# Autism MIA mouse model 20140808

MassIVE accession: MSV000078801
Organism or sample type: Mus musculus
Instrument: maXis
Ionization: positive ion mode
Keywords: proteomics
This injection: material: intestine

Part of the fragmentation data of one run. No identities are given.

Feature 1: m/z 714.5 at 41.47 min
47.5 (380), 123.1 (380), 184.1 (877), 253.8 (387), 311.2 (374), 571.5 (544), 573.5 (442), 574.5 (578), 575.5 (999), 577.5 (965), 578.5 (544), 664.4 (408), 706.5 (442), 714.5 (503)

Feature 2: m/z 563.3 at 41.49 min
170.1 (181), 236.1 (230), 310.2 (186), 326.3 (250), 374.4 (201), 504.2 (211), 505.6 (215), 527.4 (176), 560.4 (309), 561.4 (397), 561.5 (230), 563.3 (999), 563.4 (294), 563.5 (225)

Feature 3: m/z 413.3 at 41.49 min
159.0 (142), 164.0 (157), 173.0 (255), 299.5 (201), 316.6 (225), 320.3 (240), 327.4 (157), 369.1 (215), 372.1 (206), 411.3 (152), 411.3 (162), 413.1 (191), 413.2 (147), 413.3 (999)

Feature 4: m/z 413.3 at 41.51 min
157.2 (233), 171.1 (185), 177.3 (229), 178.1 (123), 184.0 (198), 289.8 (176), 352.1 (119), 367.3 (202), 377.3 (123), 398.3 (141), 411.2 (233), 411.3 (158), 413.2 (123), 413.3 (999)

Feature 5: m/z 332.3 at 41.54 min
94.0 (361), 133.1 (379), 153.6 (324), 240.3 (351), 241.3 (278), 285.2 (240), 288.1 (250), 293.1 (472), 313.3 (278), 315.3 (259), 330.2 (435), 332.2 (259), 332.3 (231), 332.3 (999)

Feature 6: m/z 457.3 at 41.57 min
137.0 (249), 172.1 (253), 190.1 (194), 325.2 (209), 345.3 (253), 348.1 (199), 371.2 (273), 393.2 (224), 393.3 (293), 411.1 (204), 433.6 (239), 454.3 (209), 457.3 (999), 457.4 (318)

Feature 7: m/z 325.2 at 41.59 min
46.1 (105), 51.6 (87), 133.2 (97), 248.9 (97), 259.8 (15), 281.2 (38), 284.7 (110), 298.3 (15), 323.2 (49), 323.3 (74), 325.1 (95), 325.2 (999), 325.6 (36)

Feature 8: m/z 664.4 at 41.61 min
124.1 (242), 151.7 (252), 267.0 (236), 284.2 (226), 301.4 (279), 498.3 (231), 511.3 (258), 644.4 (269), 658.2 (333), 661.4 (655), 662.4 (285), 662.5 (258), 662.5 (322), 664.4 (999)

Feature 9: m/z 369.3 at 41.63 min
94.1 (344), 109.1 (338), 133.1 (510), 135.1 (393), 147.1 (661), 165.2 (338), 172.9 (407), 176.0 (365), 183.1 (338), 189.2 (331), 236.2 (331), 369.3 (723), 369.3 (999), 369.4 (372)

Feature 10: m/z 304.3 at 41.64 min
81.8 (172), 105.6 (25), 149.6 (143), 212.2 (180), 212.3 (143), 213.2 (176), 214.6 (53), 229.5 (164), 248.2 (135), 272.1 (123), 282.1 (209), 304.2 (233), 304.2 (160), 304.3 (999)

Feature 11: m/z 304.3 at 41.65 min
91.1 (234), 144.8 (361), 158.8 (326), 171.1 (319), 212.2 (574), 224.3 (113), 254.5 (262), 258.7 (149), 276.9 (376), 301.4 (177), 302.1 (290), 302.2 (191), 304.2 (198), 304.3 (999)

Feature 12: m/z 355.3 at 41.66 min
112.1 (122), 140.1 (134), 151.1 (92), 184.1 (102), 232.4 (114), 234.2 (97), 247.2 (99), 254.2 (112), 266.2 (99), 270.2 (109), 332.3 (129), 339.3 (263), 355.2 (132), 355.3 (999)

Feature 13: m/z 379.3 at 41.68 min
74.2 (73), 184.1 (111), 260.2 (107), 311.6 (104), 320.9 (130), 347.2 (155), 352.2 (92), 376.4 (79), 377.2 (149), 377.3 (158), 379.1 (107), 379.3 (999), 379.3 (155), 379.4 (60)

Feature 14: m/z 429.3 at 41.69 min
123.1 (320), 126.2 (480), 149.0 (384), 202.1 (384), 203.2 (296), 214.2 (296), 327.2 (272), 337.1 (464), 395.3 (264), 407.6 (416), 426.4 (344), 427.3 (471), 429.2 (344), 429.3 (999)

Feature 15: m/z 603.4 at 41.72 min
166.0 (266), 177.3 (223), 202.1 (250), 299.1 (218), 325.2 (999), 325.3 (234), 326.2 (675), 327.2 (255), 599.8 (340), 600.6 (260), 601.4 (345), 603.4 (839), 603.5 (276), 603.5 (340)

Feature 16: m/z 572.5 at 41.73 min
177.1 (627), 272.2 (686), 452.4 (686), 503.3 (920), 503.4 (901), 517.3 (588), 541.8 (764), 554.5 (705), 554.6 (744), 569.4 (627), 569.4 (999), 570.3 (920), 570.4 (686), 570.4 (783)

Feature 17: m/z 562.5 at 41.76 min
130.2 (264), 247.2 (243), 282.3 (233), 334.3 (238), 375.2 (203), 443.4 (218), 520.3 (254), 542.4 (223), 559.4 (999), 560.4 (467), 560.5 (304), 562.3 (259), 562.4 (583), 562.5 (720)

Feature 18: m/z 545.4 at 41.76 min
74.3 (221), 141.1 (276), 149.0 (211), 164.0 (231), 225.1 (271), 232.1 (266), 258.1 (226), 301.1 (191), 524.5 (206), 525.5 (211), 542.9 (231), 543.3 (271), 545.4 (999), 545.5 (201)

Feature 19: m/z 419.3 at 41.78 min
282.1 (203), 325.3 (27), 333.3 (176), 368.2 (190), 389.3 (208), 416.3 (108), 417.3 (149), 419.2 (230), 419.3 (999), 419.4 (208)

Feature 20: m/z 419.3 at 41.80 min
149.0 (115), 175.8 (88), 201.0 (139), 244.1 (91), 277.3 (107), 310.3 (99), 321.6 (104), 354.2 (139), 388.2 (91), 402.0 (107), 413.5 (88), 417.3 (104), 417.4 (144), 419.3 (999)

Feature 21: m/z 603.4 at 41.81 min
167.1 (691), 227.1 (588), 250.2 (573), 282.2 (632), 299.1 (588), 356.7 (544), 433.3 (573), 469.4 (646), 519.5 (529), 537.5 (646), 600.5 (720), 600.6 (559), 601.5 (559), 603.4 (999)

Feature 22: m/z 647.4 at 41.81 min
232.9 (423), 262.3 (963), 263.3 (342), 289.3 (360), 301.3 (405), 485.4 (351), 628.4 (441), 628.6 (459), 643.5 (423), 644.0 (378), 645.4 (495), 645.5 (729), 645.5 (396), 647.4 (999)

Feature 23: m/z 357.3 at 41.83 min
93.1 (133), 97.1 (133), 107.0 (140), 107.1 (228), 127.6 (126), 165.2 (142), 247.2 (202), 264.3 (199), 265.3 (999), 266.3 (171), 339.3 (605), 340.3 (128), 355.3 (555), 357.3 (152)

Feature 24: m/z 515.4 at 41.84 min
283.3 (156), 319.1 (167), 379.3 (149), 381.3 (189), 385.3 (141), 451.3 (145), 453.4 (156), 459.4 (156), 482.2 (134), 490.5 (137), 492.8 (137), 512.8 (182), 513.4 (130), 515.4 (999)

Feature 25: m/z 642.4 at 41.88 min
156.6 (213), 203.1 (255), 269.3 (286), 280.3 (250), 307.3 (234), 331.2 (297), 361.8 (203), 457.2 (203), 639.4 (255), 639.5 (250), 639.9 (270), 640.6 (229), 642.4 (999), 642.7 (239)

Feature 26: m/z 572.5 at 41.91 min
86.4 (775), 143.1 (979), 208.0 (938), 264.3 (979), 283.3 (999), 294.2 (856), 406.2 (897), 440.0 (775), 447.1 (958), 477.2 (836), 516.4 (836), 537.4 (897), 569.4 (816), 572.5 (795)

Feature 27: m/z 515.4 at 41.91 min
207.1 (215), 240.0 (186), 256.0 (192), 358.3 (168), 380.3 (180), 383.3 (209), 420.7 (238), 443.3 (174), 512.9 (267), 513.3 (168), 513.4 (302), 513.4 (197), 515.3 (215), 515.4 (999)

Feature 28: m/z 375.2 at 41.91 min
131.1 (279), 133.1 (211), 149.1 (248), 150.6 (379), 176.2 (230), 241.1 (254), 275.0 (261), 315.2 (999), 316.2 (379), 348.0 (285), 370.3 (236), 375.1 (273), 375.2 (236), 375.2 (534)

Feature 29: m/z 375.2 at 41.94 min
96.3 (209), 113.9 (291), 144.7 (454), 205.1 (272), 265.2 (281), 284.8 (254), 297.2 (263), 315.2 (636), 339.3 (336), 372.3 (236), 375.1 (354), 375.2 (999), 375.3 (336), 375.3 (327)

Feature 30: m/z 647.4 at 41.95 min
54.6 (157), 349.3 (153), 355.2 (172), 503.4 (161), 556.3 (165), 629.7 (168), 630.6 (172), 643.4 (199), 644.4 (153), 644.6 (168), 644.8 (176), 645.5 (356), 647.4 (999), 647.5 (413)

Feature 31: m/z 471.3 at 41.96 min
170.1 (267), 257.5 (317), 401.3 (239), 402.2 (317), 403.3 (246), 452.4 (232), 457.4 (260), 468.5 (211), 469.3 (197), 469.3 (415), 469.4 (190), 471.1 (162), 471.3 (295), 471.3 (999)

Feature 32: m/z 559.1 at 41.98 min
361.3 (207), 368.6 (186), 373.1 (197), 491.3 (202), 511.0 (186), 512.4 (218), 514.4 (181), 555.8 (207), 557.3 (244), 557.4 (234), 559.1 (999), 559.3 (218), 559.4 (643), 559.5 (319)

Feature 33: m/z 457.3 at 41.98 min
164.1 (141), 195.1 (168), 239.2 (208), 354.3 (168), 396.3 (141), 396.3 (124), 396.3 (217), 437.4 (155), 440.3 (119), 455.2 (115), 455.3 (141), 455.3 (119), 455.4 (128), 457.3 (999)

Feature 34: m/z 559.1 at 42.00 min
179.1 (177), 199.1 (164), 203.1 (173), 250.3 (177), 266.8 (152), 288.1 (148), 371.1 (253), 496.8 (152), 525.4 (164), 541.4 (160), 556.4 (148), 557.3 (169), 559.1 (814), 559.4 (999)

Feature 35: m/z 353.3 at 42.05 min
99.0 (174), 165.9 (139), 166.1 (125), 180.6 (167), 184.1 (442), 240.1 (97), 264.3 (122), 265.3 (125), 266.3 (136), 338.4 (118), 339.3 (118), 344.3 (157), 351.2 (160), 353.3 (999)

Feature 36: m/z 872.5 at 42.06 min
147.0 (902), 163.0 (902), 262.0 (504), 373.9 (504), 604.5 (572), 625.5 (834), 732.5 (495), 749.5 (757), 804.5 (534), 806.5 (572), 808.6 (999), 836.5 (534), 870.6 (601), 872.6 (892)

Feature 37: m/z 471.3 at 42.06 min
216.0 (209), 255.1 (152), 259.1 (229), 260.1 (156), 284.2 (148), 310.3 (193), 372.4 (177), 411.2 (128), 468.1 (160), 468.3 (185), 469.3 (197), 469.5 (152), 471.3 (999), 471.4 (140)

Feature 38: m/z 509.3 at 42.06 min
105.3 (132), 118.6 (121), 328.6 (157), 369.3 (190), 373.8 (106), 375.2 (132), 408.0 (110), 441.3 (132), 443.1 (198), 507.3 (194), 507.3 (110), 507.4 (124), 509.3 (999), 509.6 (121)

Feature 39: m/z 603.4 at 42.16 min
136.0 (139), 195.0 (160), 275.3 (131), 316.3 (135), 326.8 (150), 340.3 (135), 469.3 (139), 517.4 (179), 553.4 (157), 600.4 (175), 601.4 (219), 601.5 (259), 601.5 (150), 603.4 (999)

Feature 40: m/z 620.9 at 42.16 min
62.2 (241), 182.3 (207), 204.1 (178), 262.3 (195), 264.3 (178), 340.4 (186), 560.2 (182), 575.4 (178), 603.6 (381), 618.9 (224), 618.9 (216), 619.4 (284), 620.9 (999), 621.0 (182)

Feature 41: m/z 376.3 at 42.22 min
58.8 (24), 135.9 (154), 217.5 (49), 217.5 (126), 225.8 (24), 241.1 (150), 309.2 (142), 315.2 (53), 376.3 (146), 376.3 (999)

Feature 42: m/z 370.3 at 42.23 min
98.0 (280), 100.4 (272), 113.0 (356), 139.1 (335), 140.1 (349), 175.7 (307), 200.6 (349), 214.3 (321), 260.9 (280), 264.3 (356), 353.3 (280), 368.3 (280), 368.4 (321), 370.3 (999)

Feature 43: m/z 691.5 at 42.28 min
173.0 (284), 184.1 (738), 199.6 (275), 393.5 (215), 409.3 (266), 548.5 (220), 574.4 (367), 687.5 (252), 687.9 (234), 688.5 (280), 689.3 (220), 689.4 (220), 691.5 (999), 691.6 (353)

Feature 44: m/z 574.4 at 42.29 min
104.1 (292), 133.1 (341), 147.0 (357), 184.1 (333), 328.7 (447), 391.4 (349), 450.2 (300), 471.3 (471), 515.3 (292), 571.5 (284), 571.9 (325), 572.3 (300), 574.4 (999), 574.5 (349)

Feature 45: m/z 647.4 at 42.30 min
164.9 (339), 197.1 (339), 252.3 (235), 284.1 (253), 299.1 (287), 628.6 (488), 630.6 (247), 643.4 (241), 644.6 (304), 645.6 (258), 647.2 (310), 647.3 (247), 647.4 (999), 647.6 (258)

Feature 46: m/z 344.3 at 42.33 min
80.2 (450), 101.0 (360), 150.8 (54), 240.3 (486), 247.1 (198), 261.4 (423), 280.8 (225), 327.2 (261), 329.0 (324), 342.2 (180), 344.3 (999)

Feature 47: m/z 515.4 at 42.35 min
52.3 (114), 221.1 (144), 228.4 (94), 263.2 (107), 321.1 (104), 342.2 (67), 370.4 (120), 419.5 (114), 435.2 (144), 513.3 (160), 513.4 (104), 515.1 (110), 515.4 (999), 515.4 (94)

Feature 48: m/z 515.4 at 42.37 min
163.1 (240), 243.8 (192), 280.3 (294), 327.0 (205), 372.6 (301), 437.3 (322), 495.3 (253), 503.7 (205), 512.3 (274), 512.8 (287), 513.2 (493), 513.3 (253), 513.4 (308), 515.4 (999)

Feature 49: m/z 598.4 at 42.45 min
105.1 (248), 169.3 (207), 175.1 (296), 305.2 (254), 311.2 (266), 365.5 (225), 466.8 (213), 513.5 (231), 541.3 (963), 551.6 (266), 596.4 (260), 596.6 (444), 598.4 (999), 598.7 (313)

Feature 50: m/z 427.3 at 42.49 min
97.0 (565), 99.0 (552), 133.1 (526), 140.1 (644), 254.2 (723), 281.2 (579), 290.3 (592), 292.2 (565), 324.3 (552), 326.3 (579), 335.2 (539), 381.3 (618), 425.3 (631), 427.3 (999)

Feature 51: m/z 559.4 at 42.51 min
116.1 (140), 156.5 (76), 205.5 (100), 247.2 (85), 319.1 (70), 452.4 (88), 501.4 (134), 554.5 (97), 555.2 (106), 556.5 (76), 557.4 (91), 559.1 (73), 559.4 (999), 559.5 (170)

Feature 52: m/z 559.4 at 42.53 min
141.1 (122), 265.3 (115), 391.3 (93), 497.4 (67), 555.5 (112), 555.9 (98), 556.5 (72), 557.4 (72), 557.4 (74), 557.5 (72), 559.0 (93), 559.4 (999), 559.5 (79), 559.5 (160)

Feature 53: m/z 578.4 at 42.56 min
104.1 (338), 108.6 (278), 125.0 (263), 125.4 (248), 164.9 (466), 184.1 (931), 265.3 (368), 355.1 (451), 433.4 (270), 461.3 (368), 575.4 (631), 576.4 (556), 576.9 (383), 578.4 (999)

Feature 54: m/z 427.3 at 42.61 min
51.0 (223), 69.5 (175), 121.0 (162), 135.1 (171), 159.1 (193), 224.1 (184), 226.9 (175), 279.2 (188), 304.3 (162), 324.3 (149), 377.3 (162), 425.3 (162), 425.4 (206), 427.3 (999)

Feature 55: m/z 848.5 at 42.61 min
147.0 (999), 184.1 (849), 185.1 (485), 673.5 (389), 721.5 (407), 758.5 (449), 780.5 (676), 782.6 (515), 823.5 (539), 832.6 (371), 835.6 (395), 845.6 (389), 846.5 (353), 846.6 (359)

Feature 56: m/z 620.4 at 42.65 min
78.9 (163), 141.2 (174), 144.1 (186), 235.1 (159), 281.3 (163), 341.3 (182), 602.6 (166), 609.9 (170), 617.4 (170), 617.4 (314), 617.5 (170), 618.6 (221), 620.4 (999), 620.8 (182)

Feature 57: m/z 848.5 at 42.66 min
147.0 (256), 147.0 (138), 184.1 (999), 621.4 (167), 696.1 (183), 721.5 (133), 779.5 (156), 780.5 (352), 799.2 (146), 844.6 (156), 845.6 (146), 846.5 (170), 848.5 (370), 848.6 (172)

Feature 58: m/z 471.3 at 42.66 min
49.3 (263), 85.9 (143), 199.2 (234), 266.0 (200), 266.3 (245), 356.5 (171), 367.8 (217), 425.3 (228), 437.9 (194), 468.2 (148), 469.1 (228), 469.4 (285), 471.3 (999), 471.4 (257)

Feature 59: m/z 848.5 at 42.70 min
87.0 (235), 115.4 (205), 147.0 (540), 184.1 (999), 571.5 (242), 597.5 (320), 670.5 (239), 674.5 (205), 721.5 (310), 780.6 (239), 804.5 (201), 845.6 (280), 848.5 (317), 848.6 (235)

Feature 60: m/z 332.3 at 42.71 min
154.0 (245), 213.1 (251), 240.3 (74), 290.2 (190), 332.3 (999)
